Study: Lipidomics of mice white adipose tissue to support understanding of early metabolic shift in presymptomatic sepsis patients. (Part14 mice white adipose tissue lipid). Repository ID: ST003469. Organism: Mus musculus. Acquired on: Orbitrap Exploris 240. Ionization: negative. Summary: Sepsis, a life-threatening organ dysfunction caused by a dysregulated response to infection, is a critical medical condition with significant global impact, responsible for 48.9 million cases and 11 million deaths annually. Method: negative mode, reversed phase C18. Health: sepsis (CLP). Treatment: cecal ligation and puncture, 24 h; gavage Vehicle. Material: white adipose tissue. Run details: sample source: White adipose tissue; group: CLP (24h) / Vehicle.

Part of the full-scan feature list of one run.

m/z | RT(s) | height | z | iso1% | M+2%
407.941 | 42 | 1.6e5 | - | - | -
458.019 | 43 | 6.3e5 | 1 | 38 | -
506.004 | 43 | 4.4e5 | 1 | 35 | -
495.975 | 43 | 2.3e5 | - | - | -
440.923 | 43 | 1.5e5 | - | - | -
387.959 | 43 | 1.4e5 | - | - | -
374.244 | 44 | 3.1e5 | - | - | -
339.992 | 44 | 1.8e5 | - | - | -
433.964 | 45 | 8.8e5 | 1 | 36 | 19
338.984 | 45 | 4.4e5 | - | - | -
420.250 | 45 | 3.1e5 | - | - | -
574.038 | 45 | 2.7e5 | - | - | -
330.953 | 45 | 2.7e5 | - | - | -
300.963 | 45 | 2.5e5 | - | - | -
302.961 | 45 | 2.4e5 | - | - | -
476.011 | 45 | 2.4e5 | - | - | -
465.982 | 45 | 2.1e5 | - | - | -
670.251 | 45 | 2.1e5 | - | - | -
538.062 | 45 | 1.6e5 | - | - | -
328.033 | 45 | 1.3e5 | - | - | -
327.034 | 45 | 7.3e5 | - | - | -
321.982 | 45 | 6.1e5 | 1 | 28 | -
576.045 | 45 | 5.5e5 | 1 | 50 | -
329.030 | 45 | 5.0e5 | - | - | -
241.056 | 45 | 3.7e5 | - | - | -
434.872 | 45 | 3.2e5 | - | - | -
398.036 | 45 | 2.7e5 | - | - | -
513.940 | 45 | 2.3e5 | - | - | -
575.047 | 45 | 2.1e5 | - | - | -
427.989 | 45 | 1.7e5 | - | - | -
388.005 | 45 | 1.7e5 | - | - | -
225.025 | 46 | 9.6e5 | - | - | -
203.087 | 46 | 9.4e5 | - | - | -
423.935 | 46 | 8.3e5 | 1 | 32 | 50
328.955 | 46 | 8.1e5 | - | - | -
377.946 | 46 | 8.0e5 | 1 | 24 | -
399.035 | 46 | 5.8e5 | 1 | 33 | -
240.059 | 46 | 5.2e5 | - | - | -
405.011 | 46 | 5.1e5 | 1 | 28 | -
203.074 | 46 | 4.3e5 | - | - | -
232.764 | 46 | 3.8e5 | - | - | -
449.951 | 46 | 3.6e5 | - | - | -
339.056 | 46 | 3.4e5 | - | - | -
329.963 | 46 | 2.8e5 | - | - | -
201.071 | 46 | 2.7e5 | - | - | -
390.943 | 46 | 2.0e5 | - | - | -
227.495 | 46 | 2.0e5 | - | - | -
451.949 | 46 | 1.6e5 | - | - | -
381.987 | 47 | 9.4e5 | 1 | 26 | -
431.026 | 47 | 7.7e5 | 1 | 27 | -
396.959 | 47 | 7.7e5 | 1 | 26 | -
361.929 | 47 | 4.6e5 | - | - | -
439.922 | 47 | 3.5e5 | - | - | -
441.919 | 47 | 3.2e5 | - | - | -
371.040 | 47 | 3.2e5 | - | - | -
423.016 | 47 | 3.0e5 | - | - | -
431.968 | 47 | 1.3e5 | - | - | -
451.969 | 47 | 5.0e5 | - | - | -
386.931 | 47 | 4.6e5 | - | - | -
400.972 | 47 | 3.9e5 | - | - | -
441.940 | 47 | 3.2e5 | - | - | -
388.927 | 47 | 2.5e5 | - | - | -
386.980 | 47 | 2.5e5 | - | - | -
265.148 | 47 | 2.5e5 | - | - | -
297.153 | 48 | 3.2e5 | - | - | -
502.859 | 49 | 2.7e5 | - | - | -
230.766 | 49 | 2.6e5 | - | - | -
234.761 | 49 | 2.4e5 | - | - | -
572.011 | 49 | 1.8e5 | - | - | -
549.090 | 49 | 9.3e5 | 1 | 52 | 40
285.065 | 49 | 6.0e5 | - | - | -
415.086 | 49 | 6.0e5 | - | - | -
371.066 | 49 | 5.0e5 | 1 | 30 | 19
451.016 | 49 | 4.9e5 | 1 | 26 | -
469.941 | 49 | 4.4e5 | 1 | 26 | 41
283.067 | 49 | 3.7e5 | - | - | -
407.933 | 49 | 3.3e5 | - | - | -
493.063 | 49 | 1.4e5 | - | - | -
423.953 | 49 | 1.4e5 | - | - | -
818.110 | 50 | 9.3e5 | 1 | 64 | -
487.993 | 50 | 7.1e5 | 1 | 35 | 23
401.992 | 50 | 6.0e5 | 1 | 24 | -
413.923 | 50 | 5.4e5 | - | - | -
403.895 | 50 | 4.7e5 | 1 | 18 | 20
391.964 | 50 | 4.2e5 | 1 | 27 | 49
622.052 | 50 | 4.1e5 | 1 | 47 | -
612.023 | 50 | 4.0e5 | 1 | 56 | -
417.046 | 50 | 3.8e5 | - | - | -
607.986 | 50 | 3.7e5 | - | - | -
682.054 | 50 | 3.2e5 | 1 | 56 | 37
417.961 | 50 | 3.0e5 | - | - | -
434.011 | 50 | 2.8e5 | - | - | -
459.912 | 50 | 2.7e5 | - | - | -
461.909 | 50 | 2.7e5 | - | - | -
445.041 | 50 | 2.3e5 | - | - | -
444.040 | 50 | 2.3e5 | - | - | -
469.022 | 50 | 2.2e5 | - | - | -
570.846 | 50 | 1.9e5 | - | - | -
432.936 | 50 | 1.7e5 | - | - | -
423.981 | 50 | 1.5e5 | - | - | -
596.052 | 50 | 1.3e5 | - | - | -
638.834 | 50 | 1.3e5 | - | - | -
477.964 | 51 | 8.1e5 | 1 | 28 | 52
540.115 | 51 | 6.8e5 | - | - | -
511.162 | 51 | 4.8e5 | 1 | 48 | -
325.996 | 51 | 9.6e5 | - | - | -
530.086 | 51 | 8.9e5 | 1 | 36 | 57
336.025 | 51 | 7.1e5 | - | - | -
459.039 | 51 | 6.7e5 | 1 | 34 | 19
327.993 | 51 | 6.0e5 | - | - | -
338.022 | 51 | 2.9e5 | - | - | -
346.054 | 51 | 2.7e5 | - | - | -
414.995 | 51 | 1.6e5 | - | - | -
361.973 | 51 | 1.5e5 | - | - | -
309.174 | 52 | 1.4e5 | - | - | -
311.169 | 53 | 7.8e5 | 1 | 16 | -
642.033 | 53 | 5.8e5 | 1 | 59 | 69
568.128 | 53 | 4.8e5 | - | - | -
623.108 | 53 | 3.1e5 | - | - | -
604.105 | 53 | 2.1e5 | - | - | -
445.976 | 53 | 9.9e5 | 1 | 31 | -
451.966 | 53 | 8.6e5 | 1 | 26 | -
606.057 | 53 | 7.9e5 | 1 | 48 | 42
470.978 | 53 | 6.8e5 | 1 | 33 | -
313.078 | 53 | 6.1e5 | 1 | 18 | -
456.005 | 53 | 5.5e5 | 1 | 24 | -
460.950 | 53 | 4.8e5 | 1 | 36 | 67
507.983 | 53 | 4.8e5 | 1 | 42 | 23
497.954 | 53 | 4.3e5 | 1 | 31 | 54
525.988 | 53 | 4.0e5 | - | - | -
299.026 | 53 | 3.8e5 | 1 | 25 | 15
716.053 | 53 | 3.5e5 | - | - | -
297.047 | 53 | 3.4e5 | 1 | 25 | -
678.080 | 53 | 3.3e5 | - | - | -
473.054 | 53 | 3.3e5 | 1 | 39 | -
651.122 | 53 | 3.0e5 | - | - | -
718.050 | 53 | 2.5e5 | 1 | 51 | -
479.030 | 53 | 2.5e5 | 1 | 30 | -
472.055 | 53 | 2.5e5 | - | - | -
474.992 | 53 | 2.4e5 | - | - | -
464.962 | 53 | 2.2e5 | - | - | -
421.226 | 53 | 2.0e5 | - | - | -
403.048 | 53 | 1.9e5 | - | - | -
756.073 | 53 | 1.9e5 | - | - | -
445.060 | 53 | 1.8e5 | - | - | -
396.001 | 53 | 1.7e5 | - | - | -
402.974 | 53 | 1.4e5 | - | - | -
497.034 | 54 | 3.6e5 | 1 | 23 | -
515.959 | 54 | 3.4e5 | 1 | 40 | 57
740.041 | 54 | 3.2e5 | - | - | -
489.014 | 55 | 4.5e5 | 1 | 33 | -
497.910 | 55 | 1.8e5 | 1 | 26 | 83
535.019 | 55 | 1.6e5 | 1 | 39 | -
209.013 | 55 | 9.4e5 | - | - | -
666.060 | 55 | 7.2e5 | 1 | 58 | 36
427.921 | 56 | 2.5e5 | - | - | -
431.961 | 56 | 1.7e5 | - | - | -
210.012 | 56 | 1.4e5 | - | - | -
473.073 | 57 | 1.7e5 | 1 | 26 | -
491.998 | 57 | 1.6e5 | 1 | 33 | -
224.027 | 59 | 2.8e5 | - | - | -
225.025 | 59 | 2.7e5 | - | - | -
325.184 | 59 | 5.0e5 | 1 | 22 | -
551.983 | 60 | 2.4e5 | 1 | 44 | -
612.330 | 60 | 5.3e5 | 1 | 41 | 6
562.012 | 60 | 2.1e5 | 1 | 44 | 37
533.059 | 60 | 1.7e5 | 1 | 40 | 27
313.078 | 61 | 1.0e6 | 1 | 21 | 12
497.949 | 61 | 1.9e5 | - | - | -
359.084 | 61 | 1.6e5 | - | - | -
499.943 | 61 | 1.5e5 | - | - | -
489.049 | 62 | 4.1e5 | 1 | 39 | -
507.975 | 62 | 3.2e5 | 1 | 42 | 44
493.923 | 62 | 1.8e5 | 1 | 38 | 50
518.004 | 62 | 1.5e5 | - | - | -
209.834 | 62 | 1.4e5 | - | - | -
524.278 | 63 | 8.2e5 | 1 | 31 | -
524.969 | 63 | 6.4e5 | - | - | -
295.228 | 63 | 5.2e5 | 1 | 20 | -
475.052 | 63 | 1.4e5 | - | - | -
525.967 | 64 | 8.7e5 | 1 | 42 | -
533.998 | 64 | 5.4e5 | - | - | -
517.935 | 64 | 4.4e5 | - | - | -
425.053 | 64 | 3.8e5 | - | - | -
427.050 | 64 | 1.8e5 | - | - | -
754.094 | 64 | 1.7e5 | 1 | 60 | -
614.020 | 64 | 1.4e5 | - | - | -
864.089 | 65 | 9.8e5 | 1 | 60 | -
519.995 | 65 | 9.7e5 | 1 | 39 | -
517.969 | 65 | 9.7e5 | 1 | 41 | 22
497.910 | 65 | 7.5e5 | 1 | 52 | 90
571.973 | 65 | 7.1e5 | 1 | 53 | 52
582.002 | 65 | 6.7e5 | 1 | 38 | 35
867.085 | 65 | 6.3e5 | - | - | -
544.997 | 65 | 6.3e5 | 1 | 45 | 24
530.024 | 65 | 6.3e5 | 1 | 28 | -
547.073 | 65 | 6.1e5 | 1 | 33 | -
845.165 | 65 | 5.9e5 | 1 | 68 | 62
203.087 | 65 | 5.2e5 | - | - | -
534.969 | 65 | 4.5e5 | 1 | 36 | 77
509.966 | 65 | 4.2e5 | 1 | 36 | -
600.007 | 65 | 3.8e5 | 1 | 62 | 38
571.054 | 65 | 3.8e5 | 1 | 32 | -
549.010 | 65 | 3.4e5 | 1 | 38 | -
589.978 | 65 | 3.3e5 | 1 | 58 | 53
826.117 | 65 | 3.2e5 | 1 | 81 | -
549.937 | 65 | 2.8e5 | - | - | -
519.078 | 65 | 2.7e5 | - | - | -
833.109 | 65 | 2.6e5 | - | - | -
547.938 | 65 | 2.6e5 | - | - | -
475.071 | 65 | 2.5e5 | 1 | 48 | 80
565.997 | 65 | 2.2e5 | - | - | -
546.073 | 65 | 2.1e5 | - | - | -
203.074 | 65 | 1.8e5 | - | - | -
201.071 | 65 | 1.8e5 | - | - | -
540.978 | 65 | 1.7e5 | - | - | -
538.981 | 65 | 1.7e5 | - | - | -
576.027 | 65 | 1.4e5 | - | - | -
505.943 | 65 | 1.3e5 | - | - | -
552.273 | 66 | 6.7e5 | 1 | 30 | -
553.048 | 66 | 2.7e5 | 1 | 49 | -
319.228 | 66 | 2.4e5 | - | - | -
501.904 | 66 | 2.1e5 | - | - | -
339.200 | 66 | 3.1e5 | - | - | -
419.050 | 67 | 1.6e5 | - | - | -
476.278 | 68 | 4.6e5 | 1 | 23 | -
533.058 | 68 | 2.0e5 | - | - | -
217.866 | 70 | 2.6e5 | - | - | -
609.038 | 70 | 3.4e5 | 1 | 45 | 35
255.822 | 70 | 1.5e5 | - | - | -
617.934 | 70 | 1.4e5 | 1 | 43 | 87
229.874 | 72 | 2.0e5 | - | - | -
204.974 | 72 | 1.7e5 | - | - | -
209.834 | 73 | 1.5e5 | - | - | -
626.002 | 74 | 1.4e5 | 1 | 48 | 55
497.946 | 76 | 1.0e6 | 1 | 35 | 92
283.031 | 76 | 4.5e5 | - | - | -
501.941 | 76 | 2.7e5 | 1 | 28 | 11
505.980 | 76 | 1.6e5 | 1 | 36 | -
563.033 | 77 | 2.9e5 | 1 | 43 | 29
571.929 | 77 | 1.6e5 | - | - | -
205.840 | 78 | 4.3e5 | - | - | -
207.837 | 78 | 4.3e5 | - | - | -
219.845 | 78 | 6.3e5 | - | - | -
540.186 | 78 | 3.9e5 | 1 | 29 | 64
576.163 | 78 | 1.9e5 | - | - | -
261.892 | 78 | 1.4e5 | - | - | -
578.158 | 78 | 1.4e5 | - | - | -
221.842 | 79 | 4.2e5 | - | - | -
215.868 | 79 | 3.7e5 | - | - | -
473.282 | 79 | 3.1e5 | 1 | 27 | -
229.920 | 79 | 1.8e5 | - | - | -
562.012 | 81 | 9.0e5 | 1 | 40 | 32
499.072 | 81 | 3.3e5 | 1 | 37 | 55
597.988 | 81 | 3.1e5 | 1 | 44 | 35
463.095 | 81 | 2.3e5 | 1 | 44 | -
470.085 | 81 | 2.3e5 | 1 | 24 | 96
587.960 | 82 | 6.5e5 | 1 | 42 | 79
417.135 | 82 | 3.9e5 | - | - | -
579.063 | 82 | 3.7e5 | 1 | 44 | 25
298.047 | 82 | 3.1e5 | - | - | -
426.031 | 82 | 3.1e5 | 1 | 20 | 55
436.059 | 82 | 3.0e5 | 1 | 24 | 41
519.995 | 82 | 3.0e5 | 1 | 33 | -
341.049 | 82 | 2.9e5 | - | - | -
581.998 | 82 | 2.7e5 | 1 | 42 | 41
299.044 | 82 | 2.3e5 | - | - | -
563.068 | 82 | 2.0e5 | 1 | 41 | 26
571.972 | 82 | 2.0e5 | 1 | 33 | 67
530.024 | 82 | 1.9e5 | 1 | 35 | -
591.954 | 82 | 1.9e5 | - | - | -
544.997 | 82 | 1.9e5 | 1 | 42 | 32
828.112 | 82 | 1.8e5 | 1 | 58 | 47
480.114 | 82 | 1.6e5 | - | - | -
608.318 | 82 | 1.3e5 | - | - | -
515.956 | 82 | 3.7e5 | 1 | 32 | 16
502.137 | 82 | 1.4e5 | - | - | -
591.986 | 84 | 8.7e5 | 1 | 48 | 24
571.929 | 84 | 7.3e5 | 1 | 40 | 88
575.924 | 84 | 2.2e5 | - | - | -
549.014 | 84 | 1.3e5 | - | - | -
447.064 | 85 | 5.4e5 | - | - | -
225.008 | 85 | 4.2e5 | - | - | -
904.130 | 85 | 3.2e5 | - | - | -
902.132 | 85 | 2.9e5 | - | - | -
963.098 | 85 | 1.7e5 | - | - | -
485.338 | 85 | 1.5e5 | - | - | -
452.278 | 85 | 8.2e5 | 1 | 20 | -
656.021 | 85 | 7.2e5 | 1 | 67 | 44
608.988 | 85 | 6.7e5 | 1 | 45 | 64
627.067 | 85 | 4.5e5 | - | - | -
448.064 | 85 | 2.7e5 | - | - | -
507.121 | 85 | 2.4e5 | - | - | -
631.986 | 85 | 2.2e5 | - | - | -
1021.159 | 85 | 2.2e5 | 1 | 76 | -
629.988 | 85 | 2.0e5 | - | - | -
623.028 | 85 | 2.0e5 | 1 | 61 | -
1010.130 | 85 | 2.0e5 | - | - | -
641.377 | 85 | 1.9e5 | - | - | -
703.348 | 85 | 1.6e5 | - | - | -
544.038 | 85 | 1.6e5 | - | - | -
642.015 | 85 | 1.5e5 | - | - | -
1020.157 | 85 | 1.4e5 | - | - | -
698.067 | 85 | 1.4e5 | - | - | -
645.992 | 86 | 1.0e6 | 1 | 49 | 63
566.346 | 86 | 1.0e6 | 1 | 33 | -
203.087 | 86 | 7.2e5 | - | - | -
240.059 | 86 | 7.0e5 | - | - | -
583.985 | 86 | 6.3e5 | 1 | 41 | -
621.092 | 86 | 6.1e5 | 1 | 44 | 38
463.095 | 86 | 6.0e5 | - | - | -
604.042 | 86 | 6.0e5 | 1 | 52 | -
241.056 | 86 | 5.6e5 | - | - | -
225.025 | 86 | 5.1e5 | - | - | -
497.093 | 86 | 4.8e5 | 1 | 45 | 49
974.154 | 86 | 4.1e5 | 1 | 97 | -
620.092 | 86 | 3.7e5 | - | - | -
674.025 | 86 | 3.6e5 | 1 | 59 | 36
549.091 | 86 | 3.5e5 | 1 | 51 | 109
628.067 | 86 | 3.0e5 | - | - | -
1439.276 | 86 | 2.9e5 | 1 | 98 | -
509.100 | 86 | 2.7e5 | - | - | -
487.113 | 86 | 2.7e5 | - | - | -
612.999 | 86 | 2.2e5 | - | - | -
572.384 | 86 | 2.0e5 | - | - | -
629.065 | 86 | 2.0e5 | - | - | -
203.074 | 86 | 2.0e5 | - | - | -
641.017 | 86 | 1.7e5 | - | - | -
688.039 | 86 | 1.7e5 | - | - | -
623.954 | 87 | 7.4e5 | 1 | 42 | 51
224.027 | 87 | 7.1e5 | - | - | -
621.957 | 87 | 6.5e5 | 1 | 43 | -
619.016 | 87 | 5.8e5 | 1 | 36 | 33
645.073 | 87 | 4.9e5 | 1 | 55 | 25
663.997 | 87 | 4.2e5 | 1 | 37 | 50
593.097 | 87 | 3.5e5 | 1 | 33 | -
640.016 | 87 | 2.1e5 | - | - | -
630.990 | 87 | 1.7e5 | - | - | -
650.045 | 87 | 1.6e5 | - | - | -
614.996 | 87 | 1.3e5 | - | - | -
485.338 | 89 | 7.1e5 | 1 | 24 | -
478.294 | 90 | 9.2e5 | 1 | 30 | 5
506.288 | 90 | 1.5e5 | 1 | 24 | -
678.978 | 91 | 3.5e5 | 1 | 22 | -
563.033 | 91 | 1.0e6 | 1 | 41 | 25
462.080 | 91 | 9.4e5 | 1 | 19 | 87
591.987 | 91 | 7.8e5 | 1 | 41 | 32
447.064 | 91 | 3.9e5 | 1 | 32 | 20
225.008 | 91 | 3.2e5 | - | - | -
571.929 | 91 | 2.6e5 | 1 | 39 | 83
466.074 | 91 | 2.4e5 | 1 | 31 | -
417.207 | 91 | 2.1e5 | 1 | 29 | -
436.132 | 91 | 1.9e5 | - | - | -
430.096 | 91 | 1.8e5 | - | - | -
637.053 | 92 | 3.0e5 | 1 | 33 | 32
655.977 | 92 | 2.4e5 | 1 | 55 | 60
627.982 | 93 | 2.4e5 | 1 | 44 | 61
663.958 | 95 | 2.1e5 | 1 | 54 | 89
449.043 | 95 | 1.8e5 | 1 | 33 | 25
655.062 | 95 | 4.4e5 | 1 | 47 | 38
673.987 | 95 | 3.3e5 | 1 | 55 | 67
684.015 | 95 | 1.8e5 | 1 | 49 | 35
502.137 | 96 | 1.4e5 | - | - | -
436.283 | 98 | 3.7e5 | 1 | 24 | -
219.175 | 100 | 2.3e5 | 1 | 15 | -
219.845 | 101 | 6.6e5 | - | - | -
478.134 | 101 | 3.1e5 | 1 | 27 | 66
655.976 | 101 | 1.8e5 | 1 | 47 | 59
683.057 | 101 | 4.4e5 | 1 | 56 | 38
691.953 | 101 | 2.8e5 | 1 | 53 | 101
567.088 | 101 | 2.6e5 | 1 | 50 | 33
701.982 | 101 | 2.1e5 | 1 | 49 | 60
462.299 | 103 | 2.6e5 | 1 | 22 | -
637.053 | 103 | 1.9e5 | 1 | 48 | 40
412.043 | 103 | 1.7e5 | - | - | -
414.040 | 103 | 1.4e5 | - | - | -
547.092 | 103 | 1.4e5 | 1 | 42 | 24
533.041 | 104 | 2.8e5 | 1 | 34 | 14
551.965 | 105 | 1.4e5 | 1 | 41 | 58
461.273 | 105 | 3.3e5 | 1 | 34 | -
596.010 | 107 | 6.0e5 | 1 | 43 | 72
606.038 | 107 | 3.3e5 | 1 | 40 | 28
255.822 | 107 | 1.4e5 | - | - | -
445.079 | 109 | 5.6e5 | 1 | 28 | 20
221.842 | 109 | 4.5e5 | - | - | -
205.840 | 109 | 4.5e5 | - | - | -
516.079 | 109 | 2.8e5 | 1 | 55 | 21
506.050 | 109 | 2.7e5 | 1 | 34 | 54
552.009 | 109 | 2.6e5 | 1 | 29 | 21
440.027 | 109 | 1.8e5 | 1 | 44 | -
473.937 | 109 | 1.8e5 | 1 | 36 | 37
495.994 | 109 | 1.6e5 | - | - | -
471.940 | 109 | 1.5e5 | 1 | 36 | -
257.819 | 109 | 1.4e5 | - | - | -
231.918 | 109 | 1.3e5 | - | - | -
523.056 | 109 | 1.3e5 | - | - | -
256.955 | 109 | 6.5e5 | - | - | -
207.837 | 109 | 4.7e5 | - | - | -
541.980 | 109 | 3.8e5 | 1 | 35 | 47
485.963 | 109 | 3.0e5 | 1 | 20 | -
